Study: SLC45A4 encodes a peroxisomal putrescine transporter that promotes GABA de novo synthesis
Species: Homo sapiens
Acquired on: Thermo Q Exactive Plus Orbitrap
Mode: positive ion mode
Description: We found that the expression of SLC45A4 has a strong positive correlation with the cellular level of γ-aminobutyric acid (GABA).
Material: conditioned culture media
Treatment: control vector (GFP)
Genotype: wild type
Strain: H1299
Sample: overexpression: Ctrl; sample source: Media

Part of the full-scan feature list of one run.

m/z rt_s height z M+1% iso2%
241.116 316 5.4e4 - - -
344.207 316 5.3e4 - - -
267.180 316 5.0e4 - - -
210.930 316 4.9e4 - - -
280.191 316 4.8e4 - - -
136.076 316 2.6e5 - - -
178.986 316 1.5e5 - - -
209.013 316 7.5e4 - - -
209.139 316 5.1e4 - - -
200.968 317 9.9e4 - - -
564.360 317 7.8e4 - - -
186.953 317 7.7e4 - - -
560.329 317 5.0e4 - - -
282.119 317 4.9e4 - - -
476.307 317 1.6e5 1 25 -
520.334 317 1.3e5 - - -
694.924 317 7.3e4 - - -
182.191 317 4.7e4 - - -
432.281 319 2.6e5 1 18 -
591.938 319 1.1e5 - - -
185.165 319 8.9e4 - - -
574.912 319 7.8e4 - - -
716.436 319 7.8e4 - - -
388.255 319 4.0e5 1 22 -
606.370 319 1.9e5 1 27 -
584.357 319 1.8e5 2 55 -
650.898 319 9.9e4 2 57 -
163.100 319 7.6e4 - - -
562.344 320 1.8e5 2 49 -
540.331 320 1.6e5 - - -
628.383 320 1.5e5 1 34 -
672.409 320 1.2e5 2 69 -
261.131 320 1.2e5 - - -
694.422 320 1.0e5 - - -
496.304 320 9.6e4 2 62 -
518.820 320 6.9e4 - - -
323.197 320 6.6e4 - - -
137.071 320 5.3e4 - - -
301.205 320 9.9e4 - - -
628.885 321 9.9e4 - - -
650.396 321 1.5e5 - - -
518.318 321 1.4e5 - - -
474.292 321 1.0e5 2 47 -
606.872 321 1.0e5 - - -
540.833 321 8.4e4 - - -
305.158 321 6.8e4 - - -
452.278 321 6.4e4 - - -
282.155 321 5.1e4 - - -
166.108 321 2.0e5 - - -
174.113 321 1.2e5 - - -
716.937 321 4.8e4 - - -
574.912 322 5.8e4 - - -
738.448 322 4.9e4 - - -
322.213 322 7.1e4 - - -
250.058 322 5.0e4 - - -
312.166 322 4.8e4 - - -
218.108 323 5.3e4 - - -
253.175 323 5.3e4 - - -
245.100 323 9.5e4 - - -
309.218 323 7.8e4 - - -
430.265 323 6.4e4 - - -
128.954 324 1.1e5 - - -
107.967 324 1.3e5 - - -
200.034 324 1.6e5 - - -
253.045 324 8.4e4 - - -
177.038 324 8.0e4 - - -
184.057 324 7.2e4 - - -
206.028 324 5.9e4 - - -
159.113 325 4.8e4 - - -
591.938 325 1.4e5 - - -
216.028 325 1.1e5 - - -
610.933 325 6.5e4 - - -
202.994 326 3.9e5 - - -
141.984 326 1.3e5 - - -
262.982 326 8.6e4 - - -
574.912 326 7.4e4 - - -
232.047 326 7.0e4 - - -
183.010 326 5.6e4 - - -
550.913 326 4.9e4 - - -
146.019 327 5.0e4 - - -
570.940 327 5.9e4 - - -
579.909 327 5.3e4 - - -
167.049 327 1.7e5 - - -
166.052 327 1.4e5 - - -
183.062 327 7.0e4 - - -
241.973 327 5.3e4 - - -
187.058 328 8.1e4 - - -
166.055 328 6.2e4 - - -
135.177 328 5.0e4 - - -
222.005 328 3.6e5 - - -
184.046 328 1.3e5 - - -
158.137 328 3.4e5 - - -
160.097 328 7.7e4 - - -
158.013 328 6.2e4 - - -
72.082 329 3.2e5 - - -
178.123 329 1.9e5 - - -
225.072 329 1.7e5 - - -
242.053 329 7.4e4 - - -
318.264 329 5.5e4 - - -
206.078 329 1.4e5 - - -
139.018 329 5.3e4 - - -
183.161 329 4.9e4 - - -
124.024 329 5.6e4 - - -
120.091 330 5.0e4 - - -
199.999 330 6.3e4 - - -
227.992 331 1.2e5 - - -
229.987 331 4.9e4 - - -
275.110 331 1.1e5 - - -
451.289 331 4.9e4 - - -
250.995 332 5.3e4 - - -
117.030 332 5.1e4 - - -
133.983 332 2.1e5 - - -
93.022 332 4.9e4 - - -
146.118 332 5.4e4 - - -
591.939 333 1.4e5 - - -
610.933 333 7.6e4 - - -
210.019 333 5.5e4 - - -
550.913 333 5.3e4 - - -
126.022 334 1.8e5 - - -
280.954 335 1.1e5 - - -
204.123 335 1.3e5 - - -
250.025 335 6.6e4 - - -
218.034 336 5.5e4 - - -
162.907 336 2.2e5 - - -
256.024 336 5.6e4 - - -
121.040 336 4.9e4 - - -
186.062 336 1.8e5 - - -
240.181 336 7.9e4 - - -
203.934 337 9.0e4 - - -
619.882 337 4.9e4 - - -
104.071 337 2.7e5 - - -
185.022 338 9.5e4 - - -
253.128 338 6.3e4 - - -
260.044 338 5.1e4 - - -
127.123 338 9.7e4 - - -
298.186 338 7.9e4 - - -
139.988 339 3.6e5 - - -
402.234 339 7.1e4 - - -
203.996 339 7.0e4 - - -
163.112 339 6.6e4 - - -
406.280 339 6.2e4 - - -
178.994 339 4.9e4 - - -
182.032 339 2.8e5 - - -
269.045 340 7.5e4 - - -
174.014 340 6.8e4 - - -
188.128 340 5.1e4 - - -
181.015 340 1.3e5 - - -
227.187 340 5.8e4 - - -
223.059 340 5.2e4 - - -
198.952 341 7.6e4 - - -
143.118 341 7.4e4 - - -
284.990 341 4.8e4 - - -
197.968 341 1.5e5 - - -
177.143 341 9.8e4 - - -
123.941 341 5.8e4 - - -
189.988 341 1.1e5 - - -
201.026 341 5.5e4 - - -
224.908 341 5.4e4 - - -
335.106 342 1.5e5 - - -
144.928 342 1.3e5 - - -
117.068 342 6.4e4 - - -
178.881 342 1.5e5 - - -
591.939 342 1.5e5 - - -
550.913 342 6.5e4 - - -
610.932 343 9.1e4 - - -
574.912 343 8.7e4 - - -
316.762 343 4.8e4 - - -
159.970 343 1.1e5 - - -
149.957 343 8.8e4 - - -
278.956 343 7.7e4 - - -
216.837 343 7.3e4 - - -
118.075 343 6.5e4 - - -
196.853 343 6.2e4 - - -
595.935 343 5.0e4 - - -
144.048 344 1.5e5 - - -
227.944 344 6.3e4 - - -
78.956 344 2.3e5 - - -
205.962 344 2.0e5 - - -
576.911 344 4.8e4 - - -
191.983 344 1.8e5 - - -
176.009 344 8.8e4 - - -
243.918 344 7.3e4 - - -
332.736 344 7.0e4 - - -
382.114 344 6.3e4 - - -
122.946 344 4.8e4 - - -
314.898 345 7.5e4 - - -
319.116 345 5.5e4 - - -
237.979 345 3.1e5 - - -
96.928 345 2.4e5 - - -
139.915 345 1.8e5 - - -
289.141 345 1.4e5 - - -
160.181 345 1.2e5 - - -
593.846 345 7.2e4 - - -
293.100 345 6.3e4 - - -
194.855 345 3.7e5 - - -
231.100 346 3.0e5 - - -
381.110 346 2.6e5 - - -
635.856 346 1.8e5 - - -
312.902 346 1.7e5 - - -
614.939 346 1.7e5 1 26 -
236.916 346 1.5e5 - - -
232.811 346 1.3e5 - - -
409.184 346 1.1e5 - - -
138.920 346 1.0e5 - - -
305.100 346 9.5e4 - - -
202.970 346 9.1e4 - - -
278.952 346 6.8e4 - - -
122.965 346 6.7e4 - - -
220.942 346 6.7e4 - - -
158.040 346 5.5e4 - - -
207.237 346 5.3e4 - - -
178.874 346 2.9e5 - - -
122.925 346 2.2e5 - - -
294.930 346 2.1e5 - - -
353.079 346 1.8e5 - - -
296.928 346 1.1e5 - - -
162.900 346 1.1e5 - - -
255.063 346 8.7e4 - - -
81.989 346 7.5e4 - - -
258.074 346 6.5e4 - - -
114.893 346 5.1e4 - - -
217.048 346 1.5e5 - - -
240.882 346 1.2e5 - - -
255.952 346 6.1e4 - - -
321.131 347 2.6e5 - - -
196.953 347 1.8e5 - - -
202.926 347 1.5e5 - - -
277.084 347 1.1e5 - - -
214.926 347 1.3e5 - - -
257.090 347 7.7e4 - - -
278.108 347 6.7e4 - - -
276.832 347 5.1e4 - - -
232.842 347 4.8e4 - - -
165.931 347 2.9e5 - - -
261.074 347 2.0e5 - - -
213.942 347 2.0e5 - - -
365.158 347 1.9e5 - - -
291.084 347 1.7e5 - - -
209.261 347 1.7e5 - - -
112.896 347 1.6e5 - - -
100.087 347 1.1e5 - - -
349.126 347 6.5e4 - - -
216.868 347 6.2e4 - - -
285.953 347 5.9e4 - - -
203.886 347 5.9e4 - - -
190.056 347 5.3e4 - - -
279.103 347 5.3e4 - - -
315.084 348 2.0e5 - - -
453.210 348 6.3e4 - - -
347.183 348 5.5e4 - - -
130.142 348 8.2e4 - - -
301.116 348 6.8e4 - - -
379.137 348 6.2e4 - - -
409.272 348 5.6e4 - - -
191.051 348 6.2e4 - - -
177.135 349 2.0e5 - - -
249.074 349 1.0e5 - - -
316.995 349 5.8e4 - - -
219.039 349 5.3e4 - - -
219.027 350 2.6e5 - - -
193.013 350 1.2e5 - - -
244.035 350 6.1e4 - - -
146.221 350 5.1e4 - - -
332.736 350 5.6e4 - - -
198.018 350 5.1e4 - - -
401.175 351 8.8e4 - - -
153.200 351 6.3e4 - - -
247.058 351 1.4e5 - - -
591.938 351 1.2e5 - - -
126.991 351 7.6e4 - - -
193.996 351 7.2e4 - - -
550.913 351 6.4e4 - - -
161.165 351 5.6e4 - - -
230.140 351 4.7e4 - - -
221.007 351 9.2e4 - - -
574.912 351 7.2e4 - - -
177.018 351 5.1e4 - - -
273.074 352 2.2e5 - - -
348.157 352 8.8e4 - - -
242.029 352 7.8e4 - - -
174.113 352 4.9e4 - - -
454.936 352 4.8e4 - - -
416.286 352 4.8e4 - - -
157.975 352 2.6e5 - - -
214.988 352 1.7e5 - - -
196.023 352 1.3e5 - - -
252.171 352 1.2e5 - - -
269.019 352 1.1e5 - - -
203.032 352 1.1e5 - - -
414.944 352 5.7e4 - - -
226.017 352 5.3e4 - - -
153.102 352 5.3e4 - - -
276.037 352 5.3e4 - - -
145.134 352 5.1e4 - - -
151.182 352 5.0e4 - - -
73.029 352 4.8e4 - - -
150.190 352 1.4e5 - - -
575.099 352 1.0e5 - - -
245.100 352 5.1e4 - - -
591.073 353 8.8e4 - - -
157.170 353 8.8e4 - - -
141.066 353 5.8e4 - - -
636.417 353 5.2e4 - - -
318.264 353 4.7e4 - - -
588.959 353 1.8e5 - - -
156.042 353 1.4e5 - - -
332.982 353 6.5e4 - - -
254.124 353 5.8e4 - - -
552.911 353 3.8e5 - - -
578.906 353 3.0e5 - - -
240.028 353 2.3e5 - - -
553.117 353 1.6e5 - - -
133.086 353 1.3e5 - - -
98.072 353 7.3e4 - - -
376.988 353 6.6e4 - - -
345.231 353 6.4e4 - - -
375.030 353 6.1e4 - - -
169.127 353 5.6e4 - - -
114.067 353 5.4e4 - - -
178.994 353 5.3e4 - - -
273.031 353 4.8e4 - - -
302.101 354 8.7e4 - - -
265.177 354 2.5e5 - - -
538.881 354 1.2e5 - - -
595.933 354 1.0e5 - - -
576.911 354 7.5e4 - - -
573.911 354 7.3e4 - - -
559.124 354 7.0e4 - - -
294.206 354 5.5e4 - - -
230.248 354 5.2e4 - - -
318.080 354 2.9e5 - - -
537.144 354 2.5e5 1 19 -
281.056 354 2.4e5 - - -
256.133 354 9.6e4 - - -
325.197 354 8.0e4 - - -
650.396 354 6.2e4 - - -
230.140 354 5.3e4 - - -
158.165 355 1.2e5 - - -
204.994 355 1.1e5 - - -
270.148 355 6.6e4 - - -
110.060 355 6.5e4 - - -
192.123 355 6.0e4 - - -
178.108 355 5.2e4 - - -
398.970 355 5.0e4 - - -
240.104 355 3.9e5 - - -
131.118 355 3.0e5 - - -
129.103 355 2.1e5 - - -
384.264 355 7.0e4 - - -
606.370 355 5.8e4 - - -
194.118 355 3.7e5 - - -
283.144 355 3.0e5 - - -
715.304 355 2.1e5 1 35 -
224.128 355 1.7e5 - - -
275.047 355 1.7e5 - - -
392.171 355 1.5e5 - - -
258.065 355 1.3e5 - - -
521.170 355 1.2e5 - - -
264.087 355 9.8e4 - - -
754.258 355 9.5e4 1 59 -
242.023 355 8.9e4 - - -
342.239 355 6.7e4 - - -
218.034 355 6.0e4 - - -
146.081 355 5.8e4 - - -
99.091 355 5.5e4 - - -
555.107 355 5.2e4 - - -
284.164 356 1.7e5 - - -
775.240 356 1.1e5 - - -
245.234 356 9.8e4 - - -
78.119 356 9.6e4 - - -
350.149 356 9.6e4 - - -
592.391 356 6.6e4 - - -
340.165 356 6.5e4 - - -
260.044 356 6.2e4 - - -
155.118 356 5.2e4 - - -
420.279 356 1.4e5 - - -
276.918 356 1.2e5 - - -
327.133 356 9.0e4 - - -
237.144 356 5.0e4 - - -
557.916 356 4.9e4 - - -
737.286 356 2.9e5 1 38 26
753.256 356 2.6e5 - - -
336.052 356 2.3e5 - - -
147.162 356 2.1e5 - - -
382.139 356 1.8e5 - - -
276.914 356 1.6e5 - - -
490.270 356 1.1e5 - - -
234.170 356 9.5e4 - - -
402.234 356 9.4e4 - - -
116.107 356 9.2e4 - - -
348.112 356 9.0e4 - - -
338.048 356 8.8e4 - - -
553.914 356 8.0e4 - - -
538.119 356 7.3e4 - - -
337.074 356 6.8e4 - - -
313.154 356 6.1e4 - - -
353.186 356 5.6e4 - - -
402.211 356 4.9e4 - - -
457.117 356 4.8e4 - - -
114.103 356 3.9e5 - - -
153.206 356 3.3e5 - - -
